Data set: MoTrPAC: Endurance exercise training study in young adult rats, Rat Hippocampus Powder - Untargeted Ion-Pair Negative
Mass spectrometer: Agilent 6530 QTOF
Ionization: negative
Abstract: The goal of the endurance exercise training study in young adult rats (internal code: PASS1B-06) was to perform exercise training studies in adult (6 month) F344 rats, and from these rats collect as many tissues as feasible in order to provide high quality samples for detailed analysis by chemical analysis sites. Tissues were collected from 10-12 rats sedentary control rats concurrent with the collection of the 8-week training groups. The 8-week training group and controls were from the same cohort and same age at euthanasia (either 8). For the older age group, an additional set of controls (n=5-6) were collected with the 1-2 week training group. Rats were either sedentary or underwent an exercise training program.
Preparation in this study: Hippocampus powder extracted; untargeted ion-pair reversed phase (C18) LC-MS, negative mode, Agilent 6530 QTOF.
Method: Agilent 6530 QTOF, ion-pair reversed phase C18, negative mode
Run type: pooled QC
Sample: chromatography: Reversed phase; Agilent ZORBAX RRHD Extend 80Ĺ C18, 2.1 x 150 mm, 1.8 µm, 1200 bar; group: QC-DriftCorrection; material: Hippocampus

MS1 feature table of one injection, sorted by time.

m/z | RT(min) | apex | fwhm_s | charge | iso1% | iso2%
1004.410 | 15.15 | 9.9e2 | 4 | - | - | -
720.360 | 15.15 | 9.7e2 | 4 | - | - | -
231.926 | 15.15 | 9.5e2 | 5 | - | - | -
849.000 | 15.15 | 9.5e2 | 5 | - | - | -
311.145 | 15.17 | 4.4e3 | 5 | 1 | 23 | -
679.195 | 15.17 | 3.5e3 | 5 | - | - | -
573.262 | 15.17 | 3.5e3 | 5 | - | - | -
980.943 | 15.17 | 3.0e3 | 5 | - | - | -
764.166 | 15.17 | 2.6e3 | 4 | 1 | 33 | -
327.171 | 15.17 | 2.5e3 | 3 | - | - | -
729.339 | 15.17 | 2.0e3 | 5 | 1 | 44 | -
934.108 | 15.17 | 1.9e3 | 4 | - | - | -
1166.604 | 15.17 | 1.6e3 | 5 | - | - | -
493.301 | 15.17 | 1.2e3 | 5 | - | - | -
744.352 | 15.17 | 1.1e3 | 4 | - | - | -
527.337 | 15.22 | 4.3e3 | 4 | - | - | -
603.406 | 15.22 | 2.2e3 | 4 | - | - | -
648.250 | 15.22 | 2.1e3 | 4 | - | - | -
568.325 | 15.22 | 2.0e3 | 10 | 1 | 47 | -
925.376 | 15.22 | 2.0e3 | 4 | - | - | -
801.234 | 15.22 | 1.7e3 | 4 | - | - | -
713.353 | 15.22 | 1.6e3 | 4 | - | - | -
971.191 | 15.22 | 1.5e3 | 6 | - | - | -
886.214 | 15.22 | 1.3e3 | 4 | - | - | -
497.314 | 15.22 | 1.2e3 | 9 | - | - | -
868.567 | 15.22 | 1.2e3 | 6 | - | - | -
161.093 | 15.22 | 1.2e3 | 15 | - | - | -
1056.168 | 15.22 | 1.1e3 | 6 | - | - | -
655.357 | 15.22 | 1.1e3 | 7 | - | - | -
923.247 | 15.24 | 4.1e3 | 5 | 1 | 42 | -
670.393 | 15.24 | 3.2e3 | 6 | 1 | 46 | -
458.349 | 15.24 | 2.9e3 | 4 | - | - | -
1008.225 | 15.24 | 2.9e3 | 5 | 1 | 37 | -
1093.202 | 15.24 | 2.6e3 | 4 | - | - | -
389.309 | 15.24 | 2.4e3 | 25 | - | - | -
543.327 | 15.24 | 2.0e3 | 7 | - | - | -
1178.180 | 15.24 | 1.9e3 | 4 | - | - | -
733.228 | 15.24 | 1.7e3 | 5 | - | - | -
772.365 | 15.24 | 1.6e3 | 4 | 1 | 33 | -
656.830 | 15.24 | 1.6e3 | 4 | - | - | -
750.318 | 15.24 | 1.3e3 | 5 | - | - | -
460.285 | 15.24 | 1.2e3 | 6 | - | - | -
628.363 | 15.24 | 1.2e3 | 7 | - | - | -
461.364 | 15.24 | 1.1e3 | 6 | - | - | -
984.996 | 15.24 | 9.6e2 | 15 | - | - | -
684.410 | 15.25 | 3.8e3 | 7 | 1 | 51 | 17
1104.683 | 15.25 | 2.7e3 | 4 | 1 | 75 | -
613.286 | 15.25 | 2.6e3 | 5 | - | - | -
747.345 | 15.25 | 1.6e3 | 5 | 1 | 44 | -
723.385 | 15.25 | 1.5e3 | 12 | - | - | -
652.383 | 15.25 | 1.5e3 | 10 | - | - | -
1189.665 | 15.25 | 1.5e3 | 4 | - | - | -
493.338 | 15.25 | 1.5e3 | 7 | - | - | -
1026.319 | 15.25 | 1.4e3 | 12 | 1 | 55 | -
877.164 | 15.25 | 1.4e3 | 6 | - | - | -
610.314 | 15.25 | 1.4e3 | 15 | - | - | -
629.324 | 15.25 | 1.3e3 | 7 | - | - | -
792.189 | 15.25 | 1.2e3 | 5 | - | - | -
545.280 | 15.25 | 9.9e2 | 18 | - | - | -
1143.577 | 15.25 | 9.7e2 | 4 | - | - | -
513.314 | 15.25 | 9.4e2 | 5 | - | - | -
1126.620 | 15.25 | 9.3e2 | 9 | - | - | -
528.473 | 15.27 | 2.4e3 | 16 | - | - | -
622.234 | 15.27 | 2.1e3 | 7 | - | - | -
798.563 | 15.27 | 1.8e3 | 4 | - | - | -
1041.633 | 15.27 | 1.3e3 | 9 | - | - | -
554.005 | 15.27 | 9.4e2 | 12 | - | - | -
277.218 | 15.29 | 3.7e3 | 6 | - | - | -
534.282 | 15.29 | 3.4e3 | 7 | - | - | -
438.294 | 15.29 | 3.3e3 | 5 | - | - | -
1032.589 | 15.29 | 2.7e3 | 7 | 1 | 63 | -
1023.643 | 15.29 | 2.4e3 | 7 | 1 | 54 | -
1019.650 | 15.29 | 2.3e3 | 9 | 1 | 48 | -
309.205 | 15.29 | 2.0e3 | 6 | - | - | -
362.196 | 15.29 | 1.9e3 | 5 | - | - | -
1117.564 | 15.29 | 1.3e3 | 6 | - | - | -
956.657 | 15.29 | 1.0e3 | 9 | - | - | -
394.182 | 15.29 | 1.0e3 | 6 | - | - | -
724.304 | 15.30 | 4.0e3 | 9 | 1 | 39 | -
950.387 | 15.30 | 3.8e3 | 5 | 1 | 41 | -
143.992 | 15.30 | 3.6e3 | 14 | - | - | -
1131.679 | 15.30 | 2.9e3 | 7 | 1 | 65 | 23
806.305 | 15.30 | 2.7e3 | 9 | - | - | -
803.331 | 15.30 | 2.0e3 | 8 | - | - | -
605.479 | 15.30 | 2.0e3 | 5 | - | - | -
806.502 | 15.30 | 1.9e3 | 9 | - | - | -
359.221 | 15.30 | 1.4e3 | 6 | - | - | -
820.517 | 15.30 | 1.4e3 | 8 | - | - | -
112.986 | 15.30 | 1.2e3 | 12 | - | - | -
1031.637 | 15.30 | 1.1e3 | 5 | - | - | -
792.485 | 15.30 | 1.1e3 | 9 | - | - | -
888.307 | 15.30 | 1.0e3 | 13 | - | - | -
891.282 | 15.30 | 1.0e3 | 11 | - | - | -
718.354 | 15.32 | 4.3e3 | 9 | 1 | 39 | -
807.508 | 15.32 | 2.3e3 | 7 | 1 | 36 | -
312.178 | 15.32 | 2.2e3 | 6 | - | - | -
719.354 | 15.32 | 2.2e3 | 9 | - | - | -
530.304 | 15.32 | 2.0e3 | 7 | - | - | -
804.536 | 15.32 | 1.7e3 | 7 | - | - | -
1034.609 | 15.32 | 1.5e3 | 10 | - | - | -
800.357 | 15.32 | 1.4e3 | 8 | - | - | -
1052.332 | 15.32 | 1.3e3 | 19 | 1 | 54 | -
834.530 | 15.32 | 1.1e3 | 13 | - | - | -
892.494 | 15.32 | 9.9e2 | 9 | - | - | -
894.257 | 15.32 | 9.9e2 | 10 | - | - | -
809.279 | 15.34 | 3.2e3 | 10 | 1 | 37 | -
1152.163 | 15.34 | 3.2e3 | 12 | 1 | 38 | -
990.583 | 15.34 | 2.0e3 | 8 | 1 | 51 | -
943.584 | 15.34 | 1.7e3 | 7 | 1 | 79 | -
713.397 | 15.34 | 1.4e3 | 14 | - | - | -
982.671 | 15.34 | 1.2e3 | 7 | - | - | -
351.220 | 15.34 | 1.1e3 | 5 | - | - | -
1067.186 | 15.35 | 4.3e3 | 13 | 1 | 37 | 18
1045.666 | 15.35 | 3.3e3 | 8 | 1 | 54 | -
572.317 | 15.35 | 3.3e3 | 11 | 1 | 42 | -
1067.648 | 15.35 | 2.3e3 | 5 | 1 | 50 | -
484.365 | 15.35 | 2.3e3 | 8 | - | - | -
946.557 | 15.35 | 2.3e3 | 6 | - | - | -
321.210 | 15.35 | 1.9e3 | 6 | - | - | -
987.608 | 15.35 | 1.7e3 | 6 | 1 | 56 | -
902.535 | 15.35 | 1.6e3 | 6 | - | - | -
569.342 | 15.35 | 1.5e3 | 9 | - | - | -
891.481 | 15.35 | 9.9e2 | 7 | - | - | -
1030.353 | 15.37 | 3.5e3 | 8 | 1 | 49 | -
1058.606 | 15.37 | 2.4e3 | 6 | 1 | 45 | -
506.292 | 15.37 | 2.0e3 | 8 | - | - | -
855.532 | 15.37 | 1.8e3 | 7 | - | - | -
899.558 | 15.37 | 1.8e3 | 6 | - | - | -
1143.581 | 15.37 | 1.8e3 | 4 | - | - | -
858.511 | 15.37 | 1.5e3 | 6 | - | - | -
903.182 | 15.37 | 1.3e3 | 10 | - | - | -
1152.626 | 15.37 | 1.3e3 | 9 | 1 | 68 | -
683.389 | 15.37 | 1.2e3 | 12 | - | - | -
827.249 | 15.37 | 1.2e3 | 11 | - | - | -
402.300 | 15.37 | 1.1e3 | 9 | - | - | -
590.393 | 15.37 | 9.6e2 | 12 | - | - | -
742.271 | 15.37 | 9.5e2 | 13 | - | - | -
560.300 | 15.38 | 4.1e3 | 4 | 1 | 34 | -
648.250 | 15.38 | 2.6e3 | 8 | - | - | -
903.587 | 15.38 | 1.9e3 | 5 | - | - | -
561.358 | 15.38 | 1.4e3 | 12 | - | - | -
1160.673 | 15.38 | 1.2e3 | 7 | - | - | -
682.387 | 15.38 | 1.2e3 | 12 | - | - | -
988.158 | 15.38 | 1.1e3 | 9 | - | - | -
912.225 | 15.38 | 1.1e3 | 13 | - | - | -
862.540 | 15.38 | 9.8e2 | 5 | - | - | -
529.314 | 15.40 | 4.5e3 | 6 | 1 | 28 | -
999.642 | 15.40 | 4.3e3 | 5 | 1 | 49 | -
747.343 | 15.40 | 2.6e3 | 10 | - | - | -
859.557 | 15.40 | 2.0e3 | 8 | - | - | -
822.608 | 15.40 | 1.6e3 | 6 | - | - | -
811.504 | 15.40 | 1.6e3 | 7 | 1 | 58 | -
1081.697 | 15.40 | 1.3e3 | 10 | - | - | -
552.332 | 15.40 | 1.2e3 | 12 | - | - | -
906.563 | 15.40 | 1.2e3 | 9 | - | - | -
435.252 | 15.40 | 1.1e3 | 7 | - | - | -
1075.693 | 15.42 | 4.1e3 | 6 | 1 | 59 | 26
421.292 | 15.42 | 3.5e3 | 7 | 1 | 30 | -
729.386 | 15.42 | 2.8e3 | 8 | 1 | 59 | -
420.199 | 15.42 | 2.7e3 | 7 | 1 | 27 | -
506.324 | 15.42 | 2.6e3 | 6 | - | - | -
1101.709 | 15.42 | 2.3e3 | 5 | 1 | 59 | -
750.318 | 15.42 | 2.1e3 | 8 | - | - | -
544.281 | 15.42 | 2.0e3 | 21 | - | - | -
613.287 | 15.42 | 1.8e3 | 8 | - | - | -
815.535 | 15.42 | 1.8e3 | 7 | 1 | 60 | -
1084.622 | 15.42 | 1.8e3 | 6 | 1 | 49 | -
395.248 | 15.42 | 1.7e3 | 5 | - | - | -
733.228 | 15.42 | 1.5e3 | 7 | - | - | -
818.204 | 15.42 | 1.4e3 | 10 | - | - | -
833.521 | 15.42 | 1.3e3 | 5 | - | - | -
832.514 | 15.42 | 1.2e3 | 9 | - | - | -
832.317 | 15.42 | 1.1e3 | 7 | - | - | -
1169.596 | 15.42 | 1.0e3 | 6 | - | - | -
945.507 | 15.42 | 1.0e3 | 28 | - | - | -
818.506 | 15.42 | 9.8e2 | 8 | - | - | -
1093.202 | 15.43 | 4.3e3 | 10 | 1 | 35 | 13
630.377 | 15.43 | 2.5e3 | 7 | - | - | -
507.441 | 15.43 | 2.0e3 | 4 | - | - | -
771.509 | 15.43 | 1.9e3 | 6 | - | - | -
696.379 | 15.43 | 1.9e3 | 8 | - | - | -
631.379 | 15.43 | 1.7e3 | 9 | - | - | -
529.425 | 15.43 | 1.7e3 | 8 | - | - | -
524.310 | 15.43 | 1.7e3 | 8 | - | - | -
417.224 | 15.43 | 1.6e3 | 7 | - | - | -
678.398 | 15.43 | 1.4e3 | 25 | - | - | -
744.369 | 15.43 | 1.3e3 | 10 | - | - | -
491.323 | 15.43 | 1.1e3 | 17 | - | - | -
141.017 | 15.43 | 1.0e3 | 17 | - | - | -
835.296 | 15.43 | 1.0e3 | 9 | - | - | -
1178.180 | 15.45 | 3.7e3 | 9 | 1 | 27 | -
633.352 | 15.45 | 3.2e3 | 8 | 1 | 41 | -
933.556 | 15.45 | 2.0e3 | 5 | 1 | 79 | -
727.483 | 15.45 | 1.3e3 | 6 | - | - | -
765.387 | 15.45 | 9.6e2 | 8 | - | - | -
677.455 | 15.47 | 4.6e3 | 5 | 1 | 58 | -
603.439 | 15.47 | 3.5e3 | 5 | 1 | 44 | -
491.240 | 15.47 | 3.1e3 | 6 | 1 | 33 | -
655.474 | 15.47 | 3.0e3 | 4 | 1 | 49 | -
907.542 | 15.47 | 1.5e3 | 6 | - | - | -
